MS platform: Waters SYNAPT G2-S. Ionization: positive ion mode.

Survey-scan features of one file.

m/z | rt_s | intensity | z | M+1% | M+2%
315.884 | 12 | 1.8e2 | - | - | -
250.962 | 13 | 2.7e2 | - | - | -
260.916 | 14 | 1.8e2 | - | - | -
138.964 | 14 | 1.7e2 | - | - | -
234.899 | 14 | 1.6e2 | - | - | -
224.920 | 14 | 1.5e2 | - | - | -
184.863 | 14 | 1.5e2 | - | - | -
172.941 | 14 | 1.5e2 | - | - | -
195.912 | 17 | 2.5e2 | - | - | -
174.984 | 17 | 1.9e2 | - | - | -
184.914 | 19 | 1.6e2 | - | - | -
206.916 | 21 | 1.8e2 | - | - | -
197.922 | 22 | 1.9e2 | - | - | -
190.947 | 22 | 1.8e2 | - | - | -
217.119 | 23 | 1.7e2 | - | - | -
166.960 | 24 | 1.6e2 | - | - | -
154.995 | 27 | 2.1e2 | - | - | -
135.942 | 27 | 1.8e2 | - | - | -
237.908 | 29 | 2.1e2 | - | - | -
232.929 | 29 | 1.6e2 | - | - | -
172.976 | 29 | 1.6e2 | - | - | -
174.988 | 30 | 2.0e2 | - | - | -
163.907 | 30 | 1.5e2 | - | - | -
179.917 | 31 | 2.0e2 | - | - | -
210.936 | 33 | 1.5e3 | 1 | 13 | -
191.941 | 33 | 7.7e2 | - | - | -
194.926 | 33 | 3.5e2 | - | - | -
164.930 | 33 | 3.5e2 | - | - | -
240.890 | 33 | 3.4e2 | - | - | -
200.858 | 33 | 3.2e2 | - | - | -
284.895 | 33 | 3.1e2 | - | - | -
190.964 | 33 | 2.7e2 | - | - | -
273.885 | 33 | 2.6e2 | - | - | -
152.930 | 33 | 2.4e2 | - | - | -
220.932 | 33 | 2.4e2 | - | - | -
155.975 | 33 | 2.1e2 | - | - | -
309.853 | 33 | 2.1e2 | - | - | -
193.931 | 33 | 2.0e2 | - | - | -
196.920 | 34 | 3.5e3 | - | - | -
178.909 | 34 | 2.0e3 | 1 | 8 | 8
214.930 | 34 | 1.2e3 | 1 | 14 | -
206.916 | 34 | 8.1e2 | - | - | -
327.863 | 34 | 5.0e2 | - | - | -
208.913 | 34 | 5.0e2 | - | - | -
197.920 | 34 | 4.2e2 | - | - | -
198.919 | 34 | 4.1e2 | - | - | -
174.951 | 34 | 3.9e2 | - | - | -
144.959 | 34 | 3.6e2 | - | - | -
185.912 | 34 | 3.2e2 | - | - | -
146.974 | 34 | 3.2e2 | - | - | -
206.976 | 34 | 3.1e2 | - | - | -
228.893 | 34 | 2.8e2 | - | - | -
268.852 | 34 | 2.6e2 | - | - | -
197.891 | 34 | 2.5e2 | - | - | -
241.884 | 34 | 2.4e2 | - | - | -
347.816 | 34 | 2.2e2 | - | - | -
263.864 | 34 | 1.9e2 | - | - | -
170.915 | 34 | 1.9e2 | - | - | -
139.963 | 34 | 1.7e2 | - | - | -
192.924 | 34 | 1.7e2 | - | - | -
261.020 | 34 | 1.6e2 | - | - | -
202.873 | 35 | 3.6e3 | 1 | 8 | 15
230.890 | 35 | 3.6e3 | 1 | 8 | -
256.854 | 35 | 3.4e3 | - | - | -
236.878 | 35 | 3.1e3 | - | - | -
282.882 | 35 | 2.9e3 | - | - | -
141.959 | 35 | 2.7e3 | 1 | 7 | -
190.872 | 35 | 2.7e3 | - | - | -
131.974 | 35 | 2.4e3 | - | - | -
208.883 | 35 | 2.2e3 | - | - | -
258.853 | 35 | 2.1e3 | - | - | -
250.859 | 35 | 2.1e3 | - | - | -
132.959 | 35 | 2.1e3 | - | - | -
232.883 | 35 | 2.1e3 | - | - | -
278.834 | 35 | 1.9e3 | 1 | 16 | 27
320.793 | 35 | 1.8e3 | - | - | -
296.844 | 35 | 1.7e3 | - | - | -
116.972 | 35 | 1.6e3 | - | - | -
272.867 | 35 | 1.6e3 | - | - | -
363.790 | 35 | 1.5e3 | - | - | -
104.964 | 35 | 1.5e3 | - | - | -
262.893 | 35 | 1.5e3 | - | - | -
262.878 | 35 | 1.4e3 | - | - | -
226.893 | 35 | 1.4e3 | - | - | -
249.886 | 35 | 1.4e3 | - | - | -
254.888 | 35 | 1.3e3 | - | - | -
263.876 | 35 | 1.3e3 | - | - | -
248.900 | 35 | 1.2e3 | - | - | -
436.726 | 35 | 1.1e3 | - | - | -
150.969 | 35 | 1.1e3 | - | - | -
118.942 | 35 | 1.1e3 | - | - | -
159.969 | 35 | 1.1e3 | - | - | -
201.865 | 35 | 1.1e3 | - | - | -
162.969 | 35 | 1.1e3 | - | - | -
216.872 | 35 | 1.1e3 | - | - | -
122.974 | 35 | 1.1e3 | - | - | -
250.894 | 35 | 9.4e2 | - | - | -
210.866 | 35 | 8.8e2 | - | - | -
235.870 | 35 | 8.6e2 | - | - | -
277.881 | 35 | 8.4e2 | - | - | -
274.864 | 35 | 8.1e2 | - | - | -
180.888 | 35 | 8.0e2 | - | - | -
298.844 | 35 | 8.0e2 | - | - | -
234.883 | 35 | 8.0e2 | - | - | -
204.889 | 35 | 7.9e2 | - | - | -
302.819 | 35 | 7.8e2 | - | - | -
284.886 | 35 | 7.7e2 | - | - | -
314.853 | 35 | 7.4e2 | - | - | -
268.869 | 35 | 7.3e2 | - | - | -
263.900 | 35 | 7.0e2 | - | - | -
136.954 | 35 | 6.9e2 | - | - | -
253.881 | 35 | 6.6e2 | - | - | -
145.990 | 35 | 6.6e2 | - | - | -
212.864 | 35 | 6.6e2 | - | - | -
118.968 | 35 | 6.3e2 | - | - | -
202.895 | 35 | 6.2e2 | - | - | -
108.959 | 35 | 6.1e2 | - | - | -
238.881 | 35 | 5.9e2 | - | - | -
192.962 | 35 | 5.8e2 | - | - | -
118.979 | 35 | 5.7e2 | - | - | -
100.932 | 35 | 5.6e2 | - | - | -
267.895 | 35 | 5.6e2 | - | - | -
276.861 | 35 | 5.4e2 | - | - | -
317.795 | 35 | 5.4e2 | - | - | -
146.937 | 35 | 5.1e2 | - | - | -
127.979 | 35 | 5.0e2 | - | - | -
365.792 | 35 | 5.0e2 | - | - | -
224.927 | 35 | 4.7e2 | - | - | -
174.900 | 35 | 4.6e2 | - | - | -
232.924 | 35 | 4.5e2 | - | - | -
134.974 | 35 | 4.4e2 | - | - | -
396.769 | 35 | 4.4e2 | - | - | -
100.957 | 35 | 4.3e2 | - | - | -
102.948 | 35 | 4.1e2 | - | - | -
280.903 | 35 | 4.1e2 | - | - | -
280.872 | 35 | 3.9e2 | - | - | -
281.911 | 35 | 3.9e2 | - | - | -
117.946 | 35 | 3.8e2 | - | - | -
266.910 | 35 | 3.7e2 | - | - | -
295.841 | 35 | 3.6e2 | - | - | -
276.897 | 35 | 3.6e2 | - | - | -
286.890 | 35 | 3.6e2 | - | - | -
208.869 | 35 | 3.6e2 | - | - | -
313.848 | 35 | 3.4e2 | - | - | -
220.905 | 35 | 3.3e2 | - | - | -
268.901 | 35 | 3.3e2 | - | - | -
105.963 | 35 | 3.2e2 | - | - | -
237.875 | 35 | 3.1e2 | - | - | -
215.865 | 35 | 3.0e2 | - | - | -
294.849 | 35 | 2.7e2 | - | - | -
111.969 | 35 | 2.7e2 | - | - | -
226.923 | 35 | 2.7e2 | - | - | -
306.894 | 35 | 2.6e2 | - | - | -
170.926 | 35 | 2.6e2 | - | - | -
140.954 | 35 | 2.6e2 | - | - | -
213.888 | 35 | 2.5e2 | - | - | -
275.887 | 35 | 2.5e2 | - | - | -
186.900 | 35 | 2.5e2 | - | - | -
334.834 | 35 | 2.3e2 | - | - | -
308.836 | 35 | 2.2e2 | - | - | -
166.946 | 35 | 2.2e2 | - | - | -
177.865 | 35 | 2.2e2 | - | - | -
156.926 | 35 | 2.1e2 | - | - | -
257.879 | 35 | 2.0e2 | - | - | -
308.899 | 35 | 1.7e2 | - | - | -
156.890 | 35 | 1.6e2 | - | - | -
192.910 | 35 | 1.6e2 | - | - | -
217.860 | 36 | 1.2e3 | - | - | -
272.878 | 36 | 6.5e2 | - | - | -
258.892 | 36 | 5.7e2 | - | - | -
219.935 | 36 | 4.1e2 | - | - | -
136.990 | 36 | 4.1e2 | - | - | -
236.907 | 36 | 4.0e2 | - | - | -
116.964 | 36 | 4.0e2 | - | - | -
290.890 | 36 | 4.0e2 | - | - | -
154.931 | 36 | 3.6e2 | - | - | -
228.946 | 36 | 3.5e2 | - | - | -
130.964 | 36 | 3.1e2 | - | - | -
414.269 | 36 | 2.8e2 | - | - | -
209.952 | 36 | 2.7e2 | - | - | -
184.940 | 36 | 2.6e2 | - | - | -
140.962 | 36 | 2.5e2 | - | - | -
114.957 | 36 | 2.3e2 | - | - | -
180.979 | 36 | 2.3e2 | - | - | -
300.877 | 36 | 2.0e2 | - | - | -
206.870 | 36 | 1.9e2 | - | - | -
195.924 | 36 | 1.7e2 | - | - | -
176.915 | 36 | 1.5e2 | - | - | -
194.924 | 38 | 2.4e2 | - | - | -
114.949 | 38 | 2.1e2 | - | - | -
127.956 | 38 | 1.9e2 | - | - | -
298.880 | 38 | 1.9e2 | - | - | -
173.961 | 38 | 1.6e2 | - | - | -
159.946 | 39 | 2.0e2 | - | - | -
164.128 | 40 | 5.1e2 | - | - | -
172.095 | 40 | 2.0e2 | - | - | -
233.913 | 41 | 2.0e2 | - | - | -
270.916 | 41 | 1.8e2 | - | - | -
193.907 | 41 | 1.6e2 | - | - | -
279.864 | 42 | 2.4e2 | - | - | -
271.909 | 42 | 1.7e2 | - | - | -
113.019 | 42 | 1.6e2 | - | - | -
188.940 | 42 | 1.5e2 | - | - | -
174.933 | 43 | 2.2e2 | - | - | -
258.862 | 43 | 1.6e2 | - | - | -
172.993 | 44 | 2.2e2 | - | - | -
237.908 | 44 | 2.2e2 | - | - | -
203.938 | 44 | 1.9e2 | - | - | -
282.221 | 44 | 1.8e2 | - | - | -
264.912 | 44 | 1.8e2 | - | - | -
274.883 | 44 | 1.7e2 | - | - | -
256.895 | 44 | 1.5e2 | - | - | -
183.912 | 45 | 8.9e2 | - | - | -
154.943 | 45 | 2.5e2 | - | - | -
297.875 | 45 | 2.0e2 | - | - | -
341.843 | 45 | 1.7e2 | - | - | -
192.980 | 45 | 1.7e2 | - | - | -
172.977 | 45 | 1.6e2 | - | - | -
119.049 | 45 | 1.5e2 | - | - | -
102.970 | 47 | 1.9e2 | - | - | -
190.939 | 47 | 1.8e2 | - | - | -
228.944 | 47 | 1.8e2 | - | - | -
155.055 | 47 | 1.7e2 | - | - | -
172.986 | 48 | 2.8e2 | - | - | -
230.958 | 48 | 2.2e2 | - | - | -
258.952 | 48 | 2.0e2 | - | - | -
365.105 | 48 | 1.7e2 | - | - | -
190.944 | 48 | 1.7e2 | - | - | -
165.007 | 48 | 1.7e2 | - | - | -
154.994 | 48 | 1.5e2 | - | - | -
178.948 | 48 | 1.5e2 | - | - | -
186.891 | 49 | 5.8e2 | - | - | -
131.931 | 49 | 5.0e2 | - | - | -
122.930 | 49 | 4.4e2 | - | - | -
190.996 | 49 | 3.4e2 | - | - | -
204.901 | 49 | 3.4e2 | - | - | -
140.940 | 49 | 3.3e2 | - | - | -
236.833 | 49 | 3.0e2 | - | - | -
205.012 | 49 | 2.9e2 | - | - | -
149.941 | 49 | 2.7e2 | - | - | -
188.889 | 49 | 2.2e2 | - | - | -
267.851 | 49 | 1.7e2 | - | - | -
220.862 | 49 | 1.6e2 | - | - | -
194.908 | 50 | 2.0e2 | - | - | -
223.944 | 50 | 1.7e2 | - | - | -
185.928 | 51 | 1.8e2 | - | - | -
300.873 | 51 | 1.8e2 | - | - | -
167.019 | 51 | 1.7e2 | - | - | -
131.951 | 51 | 1.6e2 | - | - | -
200.951 | 52 | 5.0e2 | - | - | -
203.016 | 52 | 4.0e2 | - | - | -
258.885 | 52 | 2.4e2 | - | - | -
250.963 | 52 | 2.3e2 | - | - | -
276.897 | 52 | 1.9e2 | - | - | -
156.976 | 52 | 1.7e2 | - | - | -
146.996 | 53 | 3.4e2 | - | - | -
167.917 | 53 | 2.2e2 | - | - | -
181.932 | 54 | 3.1e2 | - | - | -
176.986 | 54 | 2.5e2 | - | - | -
152.980 | 54 | 2.4e2 | - | - | -
174.989 | 54 | 2.1e2 | - | - | -
245.078 | 54 | 1.8e2 | - | - | -
266.910 | 54 | 1.7e2 | - | - | -
188.937 | 54 | 1.7e2 | - | - | -
213.922 | 56 | 1.8e2 | - | - | -
127.035 | 56 | 1.6e2 | - | - | -
213.959 | 57 | 1.9e2 | - | - | -
119.087 | 57 | 1.6e2 | - | - | -
188.948 | 58 | 3.3e2 | - | - | -
174.987 | 58 | 2.0e2 | - | - | -
256.900 | 58 | 2.0e2 | - | - | -
196.133 | 58 | 1.9e2 | - | - | -
170.915 | 58 | 1.8e2 | - | - | -
269.897 | 58 | 1.6e2 | - | - | -
151.922 | 58 | 1.6e2 | - | - | -
193.930 | 59 | 2.0e2 | - | - | -
258.888 | 59 | 1.7e2 | - | - | -
220.179 | 59 | 1.6e2 | - | - | -
273.885 | 60 | 2.4e2 | - | - | -
247.891 | 60 | 2.2e2 | - | - | -
279.867 | 60 | 2.1e2 | - | - | -
195.949 | 61 | 2.8e2 | - | - | -
249.886 | 61 | 2.7e2 | - | - | -
188.924 | 61 | 2.3e2 | - | - | -
184.938 | 61 | 2.1e2 | - | - | -
166.995 | 61 | 1.8e2 | - | - | -
248.863 | 61 | 1.6e2 | - | - | -
205.933 | 62 | 2.1e2 | - | - | -
261.889 | 62 | 2.0e2 | - | - | -
276.909 | 63 | 2.1e2 | - | - | -
158.977 | 63 | 2.0e2 | - | - | -
199.021 | 63 | 1.6e2 | - | - | -
138.964 | 63 | 1.5e2 | - | - | -
183.095 | 64 | 2.4e2 | - | - | -
230.955 | 64 | 2.2e2 | - | - | -
286.895 | 64 | 1.9e2 | - | - | -
139.050 | 64 | 1.7e2 | - | - | -
198.985 | 65 | 8.2e2 | - | - | -
239.161 | 65 | 1.9e2 | - | - | -
220.935 | 65 | 1.8e2 | - | - | -
258.150 | 65 | 1.7e2 | - | - | -
174.990 | 65 | 1.6e2 | - | - | -
257.248 | 67 | 1.9e2 | - | - | -
250.898 | 67 | 1.5e2 | - | - | -
263.903 | 67 | 1.5e2 | - | - | -
179.912 | 68 | 1.6e2 | - | - | -
184.957 | 68 | 1.6e2 | - | - | -
202.874 | 68 | 1.5e2 | - | - | -
347.855 | 68 | 1.5e2 | - | - | -
199.943 | 69 | 2.4e2 | - | - | -
327.862 | 69 | 2.2e2 | - | - | -
260.916 | 69 | 1.9e2 | - | - | -
195.912 | 69 | 1.7e2 | - | - | -
165.902 | 70 | 5.8e2 | - | - | -
214.918 | 70 | 4.1e2 | - | - | -
212.964 | 70 | 2.1e2 | - | - | -
141.072 | 70 | 2.0e2 | - | - | -
212.936 | 71 | 2.0e2 | - | - | -
287.905 | 73 | 3.0e2 | - | - | -
190.941 | 73 | 2.5e2 | - | - | -
277.920 | 73 | 2.3e2 | - | - | -
211.936 | 73 | 2.1e2 | - | - | -
262.895 | 73 | 1.7e2 | - | - | -
298.881 | 73 | 1.5e2 | - | - | -
247.893 | 74 | 2.2e2 | - | - | -
232.886 | 74 | 2.2e2 | - | - | -
204.944 | 74 | 2.0e2 | - | - | -
146.997 | 75 | 3.0e2 | - | - | -
174.987 | 75 | 2.0e2 | - | - | -
258.950 | 75 | 1.9e2 | - | - | -
174.933 | 75 | 1.8e2 | - | - | -
172.991 | 76 | 3.0e2 | - | - | -
217.104 | 76 | 2.7e2 | - | - | -
182.963 | 76 | 1.5e2 | - | - | -
274.898 | 77 | 2.4e2 | - | - | -
202.961 | 77 | 2.1e2 | - | - | -
262.983 | 77 | 2.0e2 | - | - | -
137.964 | 77 | 1.9e2 | - | - | -
265.902 | 77 | 1.8e2 | - | - | -
170.925 | 77 | 1.6e2 | - | - | -
318.052 | 77 | 1.5e2 | - | - | -
176.985 | 78 | 1.9e2 | - | - | -
208.884 | 78 | 1.8e2 | - | - | -
178.948 | 78 | 1.6e2 | - | - | -
223.063 | 78 | 1.5e2 | - | - | -
244.935 | 79 | 2.2e2 | - | - | -
278.834 | 79 | 2.0e2 | - | - | -
264.915 | 79 | 1.7e2 | - | - | -
430.241 | 80 | 1.5e2 | - | - | -
227.938 | 82 | 4.5e2 | - | - | -
198.920 | 82 | 3.0e2 | - | - | -
262.862 | 82 | 2.1e2 | - | - | -
155.975 | 82 | 1.8e2 | - | - | -
136.953 | 82 | 1.7e2 | - | - | -
258.863 | 83 | 2.2e2 | - | - | -
206.978 | 83 | 1.7e2 | - | - | -
232.958 | 83 | 1.5e2 | - | - | -
290.890 | 83 | 1.5e2 | - | - | -
200.981 | 84 | 5.5e2 | - | - | -
188.940 | 84 | 1.9e2 | - | - | -
232.925 | 84 | 1.9e2 | - | - | -
216.981 | 84 | 1.8e2 | - | - | -
198.957 | 85 | 4.2e2 | - | - | -
189.940 | 85 | 1.7e2 | - | - | -
190.944 | 85 | 1.7e2 | - | - | -
224.919 | 86 | 2.1e2 | - | - | -
220.905 | 86 | 1.6e2 | - | - | -
127.956 | 86 | 1.5e2 | - | - | -
149.075 | 87 | 4.9e2 | - | - | -
202.964 | 87 | 2.4e2 | - | - | -
212.952 | 87 | 2.2e2 | - | - | -
159.946 | 87 | 1.8e2 | - | - | -
267.896 | 87 | 1.7e2 | - | - | -
170.990 | 88 | 4.5e2 | - | - | -
201.864 | 88 | 2.6e2 | - | - | -
258.952 | 88 | 2.1e2 | - | - | -
184.885 | 88 | 2.1e2 | - | - | -
272.876 | 89 | 2.7e2 | - | - | -
144.959 | 89 | 1.8e2 | - | - | -
210.950 | 89 | 1.7e2 | - | - | -
286.889 | 91 | 2.0e2 | - | - | -
198.918 | 92 | 2.6e2 | - | - | -
270.918 | 92 | 2.1e2 | - | - | -
214.918 | 93 | 3.8e2 | - | - | -
246.920 | 93 | 2.1e2 | - | - | -
136.988 | 93 | 1.7e2 | - | - | -
190.996 | 94 | 3.0e2 | - | - | -
130.982 | 94 | 2.3e2 | - | - | -
241.885 | 94 | 1.8e2 | - | - | -
235.870 | 94 | 1.7e2 | - | - | -
264.872 | 95 | 2.3e2 | - | - | -
261.890 | 95 | 1.7e2 | - | - | -
198.909 | 96 | 2.4e2 | - | - | -
194.909 | 96 | 2.3e2 | - | - | -
172.987 | 96 | 2.0e2 | - | - | -
414.272 | 96 | 2.0e2 | - | - | -
286.893 | 97 | 2.3e2 | - | - | -
327.860 | 97 | 2.0e2 | - | - | -
284.895 | 97 | 1.6e2 | - | - | -
236.877 | 97 | 1.6e2 | - | - | -
